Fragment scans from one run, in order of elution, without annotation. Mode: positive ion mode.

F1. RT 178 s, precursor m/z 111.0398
99.0132=100 | 96.0142=92 | 87.0013=71

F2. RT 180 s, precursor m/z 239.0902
239.0898=100 | 221.1417=24 | 216.9434=11 | 212.1333=5 | 177.1093=20 | 168.0508=27 | 167.1089=35 | 155.0684=21 | 153.0845=12 | 149.0604=38 | 119.0852=21 | 99.0414=31 | 96.0863=24

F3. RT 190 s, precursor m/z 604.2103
604.2099=100 | 602.4990=19 | 590.0868=20 | 566.2316=19 | 559.1113=18 | 513.3329=23 | 440.1336=22 | 426.1215=19 | 415.1584=40 | 401.1586=21 | 394.9280=19 | 367.1716=25 | 343.1314=26 | 323.1273=20 | 252.0890=31 | 245.0686=36 | 181.0471=29 | 78.9475=19

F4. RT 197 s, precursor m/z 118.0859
118.5217=6 | 118.3595=4 | 118.0870=100 | 117.9590=15 | 116.9630=24

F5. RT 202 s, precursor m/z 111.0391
111.0366=100 | 101.9026=8 | 99.0433=19 | 99.0137=83 | 97.0264=79 | 96.0095=83 | 87.0031=74

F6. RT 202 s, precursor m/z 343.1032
327.1272=43 | 291.1592=50 | 278.2430=39 | 237.1052=43 | 235.1380=39 | 233.0880=38 | 213.0926=44 | 210.0710=42 | 207.1510=40 | 192.0495=40 | 189.0885=52 | 181.0549=60 | 163.0802=100 | 140.0508=35 | 135.1031=52 | 133.0637=38 | 132.1092=40 | 109.0971=42

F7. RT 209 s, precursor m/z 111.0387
109.0452=45 | 99.0295=23 | 99.0126=100 | 98.9069=8 | 97.0298=40 | 96.0096=67 | 90.8743=3 | 89.9406=38 | 88.0224=78 | 87.0055=70 | 81.9373=46 | 79.0163=37 | 74.9750=29

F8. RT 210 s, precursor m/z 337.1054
337.1083=100 | 335.2352=40 | 335.2241=31 | 335.2157=35 | 335.1856=75 | 331.2100=35 | 320.2854=29 | 320.1680=35 | 303.1835=36 | 266.1482=31 | 265.9504=33 | 221.0796=35 | 209.7772=36 | 151.1109=45 | 147.1006=36 | 121.0652=42 | 103.0719=57 | 97.1003=36

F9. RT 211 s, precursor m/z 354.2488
354.2467=100 | 352.2126=47 | 346.6679=42 | 323.9101=36 | 287.1704=39 | 267.0375=36 | 249.9818=40 | 231.9755=36 | 225.0580=34 | 220.9348=43 | 177.0987=48 | 177.0563=36 | 173.1188=39 | 147.1026=58 | 133.0614=37 | 129.0915=37 | 114.0948=49 | 103.0739=48

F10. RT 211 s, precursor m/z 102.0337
97.0290=100 | 88.0218=55 | 79.0216=62

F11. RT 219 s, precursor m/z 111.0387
102.0332=64 | 100.0350=100 | 99.1206=20 | 99.0612=14 | 99.0157=68 | 92.9402=53 | 91.0317=73

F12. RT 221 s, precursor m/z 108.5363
98.5127=100 | 97.0259=55 | 90.9464=45 | 88.5116=23

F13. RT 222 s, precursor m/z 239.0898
239.0932=100 | 223.1238=30 | 211.1963=4 | 198.0099=21 | 165.0901=31 | 150.9180=4 | 111.0786=25

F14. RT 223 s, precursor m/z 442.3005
442.2990=100 | 440.3004=35 | 425.2998=25 | 423.9738=26 | 416.1107=27 | 389.1695=25 | 349.1747=24 | 339.1732=28 | 326.2076=43 | 309.1734=37 | 272.0605=34 | 252.1458=23 | 221.1210=31 | 219.1332=24 | 213.0782=34 | 185.1187=24 | 152.0802=24 | 103.0720=32

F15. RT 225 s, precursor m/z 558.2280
540.6106=36 | 524.0719=65 | 484.3127=50 | 473.1736=39 | 457.1393=36 | 456.9184=39 | 426.1953=34 | 360.1660=32 | 341.0063=48 | 332.1153=34 | 267.2066=52 | 267.0539=32 | 183.1011=45 | 151.0401=42 | 150.0718=34 | 140.0673=100 | 137.0558=34 | 131.0467=36

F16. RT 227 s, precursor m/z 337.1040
337.1081=100 | 335.1581=29 | 320.2892=33 | 319.2831=66 | 299.2059=28 | 295.1792=11 | 295.0973=26 | 292.9634=25 | 278.2466=16 | 275.1976=26 | 181.0919=35 | 179.0220=42 | 131.0649=37 | 123.0374=30 | 97.0671=27 | 85.1020=53

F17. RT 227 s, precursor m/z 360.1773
325.1996=20 | 311.1270=20 | 300.9553=28 | 298.0826=19 | 295.2032=22 | 284.1568=23 | 273.0353=21 | 195.1225=21 | 173.1345=20 | 171.0899=24 | 167.0987=24 | 164.0802=23 | 163.0764=100 | 143.0998=28 | 137.1350=23 | 106.0356=19 | 105.0359=50 | 104.0106=30

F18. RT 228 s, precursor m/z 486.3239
486.3225=100 | 484.1980=41 | 483.2547=42 | 470.7682=46 | 446.0925=45 | 438.8376=51 | 351.2506=56 | 350.2454=43 | 308.0909=45 | 277.1037=55 | 263.0893=52 | 255.1314=46 | 190.0877=58 | 161.0918=44 | 149.0944=53 | 140.0627=58 | 117.0870=41 | 114.0928=50

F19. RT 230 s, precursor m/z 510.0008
507.4905=100 | 498.5067=47 | 486.0557=43 | 481.9578=46 | 471.1739=42 | 451.2339=56 | 441.7451=52 | 419.2922=51 | 410.2358=46 | 407.2537=77 | 362.1950=44 | 350.9863=41 | 293.1371=47 | 287.1404=47 | 279.0530=51 | 167.1065=51 | 147.1011=42 | 85.0635=94

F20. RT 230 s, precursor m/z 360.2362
330.9644=32 | 325.1962=42 | 323.1882=32 | 288.0978=47 | 254.1766=42 | 243.1772=40 | 230.1054=40 | 220.0819=38 | 207.1684=50 | 201.1187=58 | 183.0366=33 | 177.0830=43 | 163.0785=100 | 162.0495=44 | 160.0540=57 | 105.0329=49 | 101.0777=60 | 85.0654=52

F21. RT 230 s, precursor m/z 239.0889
223.0973=59 | 197.8478=21 | 195.1171=63 | 181.0866=83 | 179.1045=79 | 141.1045=79 | 126.9825=63 | 125.0834=100 | 123.0132=63

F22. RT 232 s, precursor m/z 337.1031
337.1079=100 | 335.1799=20 | 330.9497=2 | 318.2999=17 | 311.0533=15 | 297.0709=10 | 291.2103=13 | 279.1359=13 | 275.2701=11 | 254.2525=15 | 234.1759=20 | 231.1709=15 | 220.8846=9 | 170.1602=12 | 135.0016=28 | 127.0743=24 | 99.0810=28 | 95.0893=20

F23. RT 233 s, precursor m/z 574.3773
574.3801=100 | 571.9791=24 | 571.3115=20 | 552.2023=30 | 538.2742=22 | 523.0210=20 | 521.3811=25 | 521.3085=32 | 411.1742=30 | 335.1798=25 | 317.1057=23 | 303.0555=28 | 239.1176=24 | 194.0521=24 | 173.0978=31 | 147.0985=25 | 93.0322=22 | 89.0661=30

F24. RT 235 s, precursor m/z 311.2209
311.2251=51 | 309.1723=100 | 295.1347=38 | 294.1656=50 | 293.2099=42 | 293.1777=40 | 252.0795=49 | 220.1348=39 | 211.1632=43 | 198.1358=47 | 183.1021=49 | 169.1219=45 | 165.1317=52 | 161.1346=57 | 127.1135=50 | 109.0992=60 | 107.0903=55 | 93.0667=58

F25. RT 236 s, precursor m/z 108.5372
98.5150=100 | 91.0526=10 | 89.9670=43

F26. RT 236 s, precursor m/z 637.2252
637.2246=100 | 635.3312=22 | 569.3533=26 | 533.6723=22 | 499.1814=25 | 451.1282=21 | 446.1345=20 | 442.2130=20 | 432.2082=22 | 418.1490=22 | 414.2436=21 | 391.1526=21 | 339.1660=20 | 311.0990=32 | 299.0753=22 | 202.1659=22 | 192.0745=20 | 183.0662=27

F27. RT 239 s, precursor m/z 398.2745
398.2755=100 | 365.2694=25 | 361.0833=22 | 345.1300=25 | 334.2051=20 | 326.2112=20 | 309.1734=25 | 258.8853=29 | 211.1240=20 | 183.1037=20 | 148.1057=40 | 147.1027=61 | 137.0604=20 | 117.0870=26 | 104.0774=37 | 103.0752=63 | 89.0604=22 | 85.0634=23

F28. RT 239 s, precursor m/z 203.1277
203.1248=100 | 185.0402=27 | 180.0180=31 | 162.0063=26 | 158.0932=33 | 157.0875=35 | 143.0854=47 | 139.0739=30 | 121.0608=25 | 107.0841=37 | 84.9608=35

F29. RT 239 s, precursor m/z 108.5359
107.0204=74 | 91.0544=75 | 90.9463=61 | 87.0032=100

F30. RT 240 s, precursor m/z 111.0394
111.0409=38 | 108.0176=57 | 100.0330=42 | 99.0125=71 | 97.0314=53 | 88.0223=100 | 87.0087=52 | 74.9733=38

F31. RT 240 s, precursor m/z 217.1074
217.1041=100 | 202.0500=40 | 201.1129=36 | 200.0768=22 | 182.0079=55 | 173.0795=20 | 155.0634=47 | 143.1068=26 | 113.0567=32 | 111.1142=10 | 97.0670=31

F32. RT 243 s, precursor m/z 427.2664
427.2626=100 | 409.2296=29 | 395.2519=38 | 395.1176=34 | 374.2869=34 | 361.1929=31 | 287.2480=29 | 268.0912=29 | 249.1873=28 | 243.1336=31 | 228.0562=31 | 203.1110=28 | 193.0813=26 | 155.1056=27 | 142.9357=28 | 140.0673=26 | 137.1000=33 | 99.0810=34

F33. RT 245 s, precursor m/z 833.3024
833.2926=100 | 723.2218=34 | 540.3107=32 | 484.1731=32 | 462.8785=32 | 428.3571=37 | 423.0578=33 | 375.1531=31 | 353.1946=34 | 351.2210=31 | 306.1089=34 | 295.0974=35 | 268.0654=30 | 246.1124=31 | 230.9445=60 | 207.0683=30 | 195.1310=32 | 168.0767=39

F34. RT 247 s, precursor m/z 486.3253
486.3211=100 | 484.1859=30 | 465.1906=27 | 447.1695=36 | 431.2375=27 | 325.1494=27 | 324.2181=26 | 321.2148=25 | 313.8223=36 | 307.0868=31 | 304.1814=30 | 293.1710=26 | 272.1032=31 | 271.0909=41 | 187.1501=31 | 178.0869=32 | 168.0534=25 | 103.0760=27

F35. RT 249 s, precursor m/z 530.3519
530.3536=100 | 461.1348=40 | 368.1474=49 | 361.1740=40 | 278.1935=48 | 271.2054=73 | 262.1614=44 | 240.1671=44 | 239.0255=56 | 229.1443=42 | 224.1257=40 | 218.1133=60 | 189.1324=53 | 165.0875=48 | 161.1144=40 | 147.0962=42 | 103.0962=46 | 103.0720=42

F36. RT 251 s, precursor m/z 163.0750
163.0728=77 | 105.8902=4 | 105.0361=100

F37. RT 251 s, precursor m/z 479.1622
479.1593=24 | 461.1506=32 | 445.2337=21 | 444.1545=28 | 443.1441=100 | 425.1337=17 | 400.1877=16 | 345.1743=26 | 325.1458=25 | 271.2074=32 | 256.1388=18 | 253.1922=17 | 245.1401=18 | 234.1242=17 | 216.1039=19 | 185.1322=19 | 175.0728=17 | 93.0667=16

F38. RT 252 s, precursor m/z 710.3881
689.1503=7 | 667.2216=5 | 666.0001=5 | 548.0032=5 | 455.1805=8 | 404.8940=5 | 383.0019=5 | 280.1165=5 | 279.1945=29 | 278.2352=6 | 278.1914=100 | 233.1343=12 | 218.1082=8 | 191.0948=5 | 154.0798=5 | 129.0675=5 | 117.0655=4 | 105.0674=5

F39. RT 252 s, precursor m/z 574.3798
574.3718=100 | 572.2216=20 | 541.3873=21 | 499.3278=24 | 472.1752=28 | 455.1903=30 | 385.1680=19 | 372.0865=22 | 289.1074=23 | 287.2278=35 | 279.1989=27 | 267.0506=32 | 252.0858=26 | 221.0915=20 | 180.0367=24 | 166.9111=20 | 140.0746=28 | 103.0781=35

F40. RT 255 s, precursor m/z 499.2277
499.2349=20 | 497.3179=27 | 378.2938=24 | 355.2747=28 | 328.0199=19 | 321.1971=30 | 311.1552=22 | 301.0968=22 | 293.9068=19 | 293.1745=20 | 282.0263=23 | 263.1248=28 | 261.1600=25 | 261.1116=100 | 228.9368=20 | 203.1027=22 | 183.0985=22 | 165.1259=21

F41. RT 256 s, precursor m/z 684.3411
684.3507=51 | 649.3120=30 | 647.3007=38 | 588.2437=32 | 561.2523=55 | 436.2637=30 | 433.2081=100 | 392.7898=31 | 389.1668=40 | 369.2086=29 | 361.2497=32 | 355.1173=29 | 339.0489=36 | 330.9860=29 | 217.1031=39 | 184.0600=32 | 173.0804=35 | 151.0866=43

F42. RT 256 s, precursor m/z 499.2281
499.2224=50 | 497.2307=34 | 464.3079=30 | 433.9582=42 | 416.1555=41 | 365.1936=48 | 315.1337=45 | 301.2520=30 | 295.1485=32 | 292.0930=29 | 261.1071=100 | 248.9270=38 | 219.1068=40 | 217.1543=42 | 209.0754=36 | 200.0769=35 | 173.1267=45 | 143.0689=43

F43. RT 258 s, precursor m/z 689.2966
689.2945=100 | 637.3608=35 | 584.2010=43 | 562.1477=43 | 511.6503=63 | 493.8839=38 | 491.1839=47 | 476.1711=34 | 451.2509=39 | 434.9197=44 | 409.9220=50 | 380.1792=50 | 363.0771=39 | 335.1256=37 | 330.1766=41 | 320.9194=47 | 229.1385=45 | 183.1039=43

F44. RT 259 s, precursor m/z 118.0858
118.0860=100 | 105.5183=30

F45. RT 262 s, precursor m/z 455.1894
455.1925=100 | 453.2374=37 | 452.1421=47 | 388.2290=42 | 379.2764=45 | 366.1554=40 | 322.2418=37 | 301.0760=38 | 273.0419=35 | 266.1484=49 | 239.1608=75 | 225.1059=45 | 195.0976=40 | 182.1045=45 | 153.0944=38 | 127.1102=45 | 107.0842=46 | 99.0454=50

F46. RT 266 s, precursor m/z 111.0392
111.0410=38 | 109.0329=59 | 106.8951=44 | 100.0352=42 | 99.9119=20 | 99.0149=46 | 97.0267=100 | 88.0019=68 | 87.0014=46 | 79.0182=90

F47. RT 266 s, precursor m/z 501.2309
501.2275=100 | 437.2071=16 | 420.1232=17 | 419.2151=15 | 413.2048=15 | 304.2649=15 | 303.2429=16 | 288.2566=17 | 258.1985=16 | 257.9654=18 | 252.0293=15 | 250.0953=16 | 236.9618=18 | 219.0716=22 | 191.1391=15 | 183.1040=15 | 140.0722=20 | 87.0404=17

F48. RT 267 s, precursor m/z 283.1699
283.1723=66 | 267.1549=10 | 259.0072=13 | 248.1750=16 | 239.1394=11 | 239.0564=8 | 227.0878=4 | 207.0998=15 | 195.1310=15 | 189.1270=14 | 163.0989=15 | 157.0628=12 | 147.0794=30 | 133.0667=20 | 119.0853=12 | 108.9146=7 | 108.0512=14 | 107.0492=100

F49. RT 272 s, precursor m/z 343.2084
343.2117=100 | 326.2077=20 | 321.1043=28 | 313.6954=30 | 309.2011=38 | 292.2017=39 | 291.2001=30 | 289.1784=27 | 267.0962=23 | 249.1465=21 | 216.9727=25 | 211.1327=32 | 203.0091=32 | 174.0721=20 | 163.0750=36 | 153.1313=28 | 145.0971=36 | 81.0938=20

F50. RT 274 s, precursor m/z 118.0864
118.1412=5 | 118.1261=8 | 118.1110=14 | 118.0870=100 | 116.9666=10

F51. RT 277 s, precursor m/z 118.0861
118.0868=100 | 102.0614=20

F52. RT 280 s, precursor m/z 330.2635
330.2669=64 | 328.1877=28 | 306.1087=27 | 297.1978=29 | 293.2169=30 | 289.1751=36 | 279.1924=35 | 271.1956=29 | 255.0202=25 | 251.1462=25 | 197.1186=36 | 157.0652=24 | 149.0603=100 | 126.0970=30 | 123.0374=32 | 105.0321=28 | 85.0302=26 | 84.0453=38

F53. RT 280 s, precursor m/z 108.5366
108.5394=31 | 98.5126=100 | 89.5075=39 | 87.0051=40

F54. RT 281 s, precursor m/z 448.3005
448.2966=71 | 446.6973=100 | 446.1051=77 | 413.2408=80 | 374.2755=70 | 353.0151=77 | 346.8496=77 | 337.2467=77 | 335.0053=75 | 298.0757=70 | 279.1858=76 | 251.1305=76 | 241.1427=93 | 201.1412=71 | 199.1544=72 | 173.1397=72 | 149.0969=76 | 133.0650=92

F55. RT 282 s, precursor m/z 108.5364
98.9702=13 | 98.5115=100 | 97.5121=36 | 92.0111=24 | 90.5279=51 | 88.0223=27

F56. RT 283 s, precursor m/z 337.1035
335.1834=65 | 335.1579=65 | 329.1908=58 | 328.9960=57 | 325.8773=7 | 317.2119=42 | 298.8173=77 | 247.8491=100 | 235.8855=36 | 211.0778=45 | 161.0689=72 | 153.1657=7 | 151.0987=52 | 136.0360=57 | 100.0489=66 | 89.0623=53

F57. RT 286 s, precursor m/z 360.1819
341.2302=28 | 328.2610=28 | 317.1943=30 | 307.1913=28 | 282.8982=37 | 278.0840=26 | 252.8661=33 | 243.2018=26 | 239.0869=31 | 227.9362=26 | 227.1326=38 | 171.1002=29 | 165.1642=36 | 164.0827=37 | 163.0747=100 | 157.1623=40 | 125.0929=44 | 105.0358=40

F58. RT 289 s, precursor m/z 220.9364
203.9591=61 | 177.0538=56 | 149.0237=100 | 90.9729=97

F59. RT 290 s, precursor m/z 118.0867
118.0866=100 | 88.3733=12

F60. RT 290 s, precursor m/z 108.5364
99.5327=32 | 99.5109=31 | 98.9149=10 | 98.5123=100 | 97.9937=30 | 97.5135=30 | 86.9995=24

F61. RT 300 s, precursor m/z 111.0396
100.0300=50 | 99.0137=43 | 97.0298=53 | 96.9985=36 | 91.0271=62 | 88.0219=51 | 87.0025=100

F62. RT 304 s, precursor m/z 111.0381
111.0390=53 | 108.0177=42 | 104.0065=41 | 100.0336=57 | 99.0126=66 | 97.0318=45 | 88.0242=59 | 87.0064=100

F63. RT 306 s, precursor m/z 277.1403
277.1429=100 | 275.1976=24 | 253.0969=44 | 244.0862=49 | 242.1644=10 | 234.1425=35 | 219.1185=33 | 197.2275=8 | 194.9809=36 | 193.1504=24 | 193.1283=26 | 191.1801=38 | 191.0784=31 | 167.0370=32 | 155.0883=34 | 126.9982=27 | 125.1345=33 | 80.9507=21

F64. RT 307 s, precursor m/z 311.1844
309.1385=62 | 305.9139=78 | 295.1928=82 | 277.8752=63 | 277.1765=65 | 271.0024=65 | 259.2022=69 | 256.2120=80 | 241.0304=75 | 192.9598=100 | 189.1269=60 | 165.0875=75 | 163.1089=94 | 155.9932=80 | 149.1842=66 | 111.0765=69 | 108.0449=98 | 94.0724=92

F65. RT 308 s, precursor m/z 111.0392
109.5170=29 | 108.5394=41 | 99.5307=45 | 98.5258=38 | 98.5115=100 | 97.0307=40 | 90.5249=73 | 89.5094=40 | 87.0005=44 | 84.5802=42

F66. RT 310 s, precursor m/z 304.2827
286.2652=56 | 286.2181=61 | 285.2839=97 | 268.2737=68 | 243.9714=54 | 236.9096=76 | 175.0940=71 | 175.0335=100 | 173.0613=61 | 151.0402=85 | 140.8755=10 | 116.1061=61 | 113.0615=95 | 97.0671=32

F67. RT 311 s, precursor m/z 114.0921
114.0912=100 | 82.8866=15

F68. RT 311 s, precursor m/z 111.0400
106.0314=33 | 102.0332=39 | 99.0161=48 | 92.9938=27 | 88.0236=100 | 87.0087=30 | 79.0181=35

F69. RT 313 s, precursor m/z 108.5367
99.6418=47 | 99.5287=38 | 99.5029=16 | 98.5125=100 | 96.0123=40

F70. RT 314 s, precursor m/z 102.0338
100.0312=37 | 97.1239=10 | 97.0285=76 | 88.0222=37 | 85.0544=10 | 84.9572=30 | 79.0178=100

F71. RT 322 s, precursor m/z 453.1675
453.1669=100 | 451.2655=19 | 451.1744=14 | 442.2546=15 | 437.3105=13 | 435.3339=13 | 420.2857=13 | 419.2797=16 | 412.0413=16 | 392.9669=13 | 354.9598=13 | 331.2499=12 | 317.8992=13 | 295.2235=14 | 231.0530=12 | 193.1211=14 | 149.1405=13 | 129.0540=19

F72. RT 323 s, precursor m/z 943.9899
943.9927=100 | 896.3107=19 | 869.9167=30 | 858.0784=20 | 855.4832=20 | 768.3348=21 | 684.2957=19 | 603.1192=20 | 571.1336=22 | 538.9344=26 | 531.3677=20 | 455.1272=20 | 440.2840=25 | 413.2813=19 | 398.0830=20 | 385.2346=20 | 384.2793=22 | 189.0915=20

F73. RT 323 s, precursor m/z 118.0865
118.0858=100 | 95.0564=18

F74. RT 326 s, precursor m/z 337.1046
337.1084=100 | 335.2200=22 | 321.9635=14 | 321.7638=32 | 319.2761=12 | 315.8823=25 | 279.1991=26 | 232.1453=44 | 181.1187=33 | 158.9693=27 | 124.0826=38 | 114.0970=58

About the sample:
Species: Homo sapiens
Acquired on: maXis
Material: skin swab, Armpit
Time: week 9
Treatment: personal products resumed
Clinical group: healthy
Method: C18 positive ESI, maXis Q-TOF
Title: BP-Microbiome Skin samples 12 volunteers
